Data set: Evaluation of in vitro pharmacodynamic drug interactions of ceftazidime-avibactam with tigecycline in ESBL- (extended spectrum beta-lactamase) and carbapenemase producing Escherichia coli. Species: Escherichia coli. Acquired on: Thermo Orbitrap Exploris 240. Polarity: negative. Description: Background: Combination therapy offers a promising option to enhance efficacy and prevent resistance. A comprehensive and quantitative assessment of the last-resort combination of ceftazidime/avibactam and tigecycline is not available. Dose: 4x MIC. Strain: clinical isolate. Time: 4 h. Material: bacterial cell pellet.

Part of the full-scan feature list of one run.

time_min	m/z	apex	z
8.60	83.0252	4.4e5	-
8.61	197.8524	3.9e5	1
8.61	195.8554	3.2e5	-
8.61	175.8285	7.8e4	-
8.63	123.9023	6.3e5	-
8.64	136.8634	5.2e5	-
8.65	176.8263	3.2e5	-
8.65	167.8370	3.2e5	-
8.65	173.8314	2.3e5	-
8.66	201.8484	7.8e4	-
8.67	156.9911	1.4e6	-
8.67	134.8652	1.1e6	-
8.67	73.0296	3.0e5	-
8.67	179.0384	1.2e5	-
8.67	212.8350	8.7e4	-
8.68	61.0182	1.9e6	-
8.68	138.8603	1.1e5	-
8.69	123.9023	6.8e5	-
8.69	134.8663	4.7e5	-
8.69	134.8948	2.7e5	-
8.70	136.8634	5.8e5	-
8.70	155.0020	3.2e5	-
8.71	125.9005	3.0e5	-
8.74	61.0182	2.0e6	-
8.74	127.0015	3.5e5	-
8.74	134.8948	3.5e5	-
8.74	174.8273	3.3e5	-
8.74	208.9348	1.3e5	-
8.75	174.8292	9.2e5	-
8.75	167.8370	3.7e5	-
8.75	169.8340	3.5e5	1
8.76	165.0196	1.4e5	1
8.76	175.8285	8.7e4	-
8.76	214.8331	8.3e4	-
8.77	176.8263	3.2e5	-
8.77	136.8919	1.0e5	-
8.78	194.9061	1.0e5	-
8.79	116.9287	1.1e5	-
8.80	89.0245	7.3e5	-
8.80	83.0252	5.5e5	-
8.80	65.0146	1.2e5	-
8.81	119.9472	2.1e5	-
8.81	182.9217	1.3e5	-
8.81	127.8975	1.0e5	-
8.82	129.9760	1.3e5	-
8.83	221.0308	2.1e6	-
8.83	702.5078	5.5e5	1
8.83	85.0296	3.5e5	-
8.83	688.4921	3.4e5	1
8.83	352.2135	2.0e5	-
8.83	714.5079	1.6e5	-
8.83	585.3435	1.5e5	-
8.83	662.4767	1.5e5	-
8.83	266.0745	1.3e5	-
8.83	299.0064	1.3e5	-
8.83	251.0595	1.2e5	-
8.84	156.9125	1.9e5	-
8.84	388.9852	1.8e5	-
8.84	223.0270	1.7e5	-
8.85	470.9878	1.3e5	-
8.85	307.9977	1.2e5	-
8.86	116.9726	1.5e6	-
8.86	143.9916	1.4e6	-
8.86	118.9697	5.2e5	-
8.86	567.0062	5.2e5	-
8.86	485.0035	4.9e5	-
8.86	365.0322	3.7e5	-
8.86	390.0012	3.2e5	-
8.86	552.9909	1.1e5	-
8.87	61.2264	1.6e6	-
8.87	280.9787	5.8e5	-
8.87	112.9858	4.1e5	-
8.87	608.9907	4.0e5	-
8.87	605.0040	3.4e5	-
8.87	96.7574	2.1e5	-
8.89	838.5444	9.3e5	-
8.89	831.0350	8.8e5	-
8.89	526.9881	5.4e5	-
8.89	276.9918	4.3e5	-
8.89	117.2576	2.1e5	-
8.90	70.3380	9.8e5	-
8.90	447.0351	4.5e5	-
8.90	749.0321	3.8e5	-
8.90	76.2564	3.6e5	-
8.90	528.9848	2.5e5	-
8.90	129.0057	2.3e5	-
8.90	282.9756	2.3e5	-
8.90	529.0378	2.0e5	-
8.90	127.9967	1.5e5	-
8.91	838.0424	2.0e6	1
8.91	783.0254	1.1e6	1
8.91	362.9824	1.1e6	-
8.91	879.5456	1.0e6	2
8.91	756.0396	8.5e5	2
8.91	444.9851	7.7e5	-
8.91	523.0009	7.5e5	-
8.91	440.9985	7.0e5	-
8.91	96.7573	4.1e5	-
8.91	687.0065	3.9e5	-
8.91	117.2585	2.4e5	-
